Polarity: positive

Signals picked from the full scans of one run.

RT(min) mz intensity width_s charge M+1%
8.12 208.945 6.1e0 5 - -
8.12 180.994 5.1e0 3 - -
8.13 185.989 1.9e1 3 - -
8.14 182.991 3.6e1 6 - -
8.14 201.014 3.5e1 14 - -
8.14 145.938 1.0e1 4 - -
8.14 100.015 7.1e0 5 - -
8.14 144.985 5.1e0 3 - -
8.16 153.990 1.0e1 3 - -
8.17 111.987 1.2e1 2 - -
8.17 184.988 1.1e1 5 - -
8.17 139.962 9.1e0 4 - -
8.17 130.012 6.1e0 6 - -
8.18 125.970 5.1e0 4 - -
8.19 112.963 1.2e1 7 - -
8.19 101.510 5.4e0 2 - -
8.19 236.949 5.1e0 7 - -
8.19 303.891 8.1e0 4 - -
8.19 156.018 7.1e0 4 - -
8.20 186.963 3.6e1 13 - -
8.20 112.523 7.6e0 6 - -
8.21 100.020 4.1e0 4 - -
8.22 112.519 6.1e0 3 - -
8.23 228.200 2.2e1 5 - -
8.26 102.098 1.9e1 3 - -
8.26 115.973 1.7e1 9 - -
8.26 102.036 8.1e0 5 - -
8.28 111.989 2.0e1 5 - -
8.29 171.996 1.3e1 4 - -
8.30 102.095 2.3e1 18 - -
8.31 185.992 1.9e1 12 - -
8.33 228.203 1.7e1 6 - -
8.33 149.957 1.3e1 10 - -
8.33 117.932 4.1e0 3 - -
8.35 169.982 1.6e1 4 - -
8.35 141.005 1.2e1 2 - -
8.35 143.970 1.4e1 3 - -
8.36 172.002 1.3e1 13 - -
8.36 117.966 1.1e1 4 - -
8.37 186.966 3.8e1 9 - -
8.37 201.015 3.6e1 8 - -
8.37 158.008 1.1e1 4 - -
8.38 110.023 3.0e1 22 - -
8.38 155.974 7.1e0 4 - -
8.39 138.985 5.1e0 3 - -
8.39 156.015 5.1e0 5 - -
8.39 107.083 4.1e0 3 - -
8.40 111.985 1.8e1 8 - -
8.40 258.904 1.0e1 4 - -
8.40 140.999 7.1e0 6 - -
8.40 109.025 4.1e0 4 - -
8.42 126.966 7.1e0 4 - -
8.42 244.991 6.3e0 4 - -
8.45 149.958 8.1e0 4 - -
8.45 110.525 6.1e0 5 - -
8.47 114.973 1.0e1 7 - -
8.47 130.016 8.1e0 4 - -
8.50 159.970 1.4e1 7 - -
8.51 112.522 8.7e0 6 - -
8.51 145.963 5.8e0 3 - -
8.52 201.013 3.3e1 9 - -
8.52 169.981 1.6e1 10 - -
8.52 145.940 1.0e1 4 - -
8.54 111.524 1.5e1 22 - -
8.54 143.963 1.4e1 5 - -
8.55 186.968 3.9e1 7 - -
8.55 112.519 1.0e1 4 - -
8.55 142.997 9.8e0 4 - -
8.56 185.989 1.7e1 6 - -
8.56 102.134 6.1e0 3 - -
8.57 142.967 1.2e1 10 - -
8.57 125.973 5.1e0 8 - -
8.57 101.073 5.1e0 5 - -
8.57 201.017 3.1e1 5 - -
8.58 139.995 2.4e1 5 - -
8.58 115.970 1.9e1 10 - -
8.58 138.990 7.1e0 2 - -
8.59 141.005 1.2e1 5 - -
8.60 110.023 3.1e1 15 - -
8.60 182.986 3.0e1 7 - -
8.60 184.983 1.3e1 3 - -
8.60 100.012 7.1e0 3 - -
8.61 241.889 2.0e1 5 - -
8.61 110.526 6.1e0 4 - -
8.61 130.009 5.1e0 3 - -
8.63 140.964 1.5e1 4 - -
8.64 158.005 1.2e1 5 - -
8.64 101.077 8.1e0 6 - -
8.64 112.523 6.7e0 6 - -
8.64 147.967 5.1e0 4 - -
8.65 139.964 8.7e0 8 - -
8.65 101.510 6.1e0 5 - -
8.66 169.983 1.3e1 3 - -
8.66 102.014 7.1e0 4 - -
8.67 111.520 1.5e1 4 - -
8.67 155.997 6.1e0 4 - -
8.67 149.960 6.1e0 3 - -
8.68 158.010 1.0e1 8 - -
8.68 165.985 5.1e0 3 - -
8.69 129.961 5.1e0 5 - -
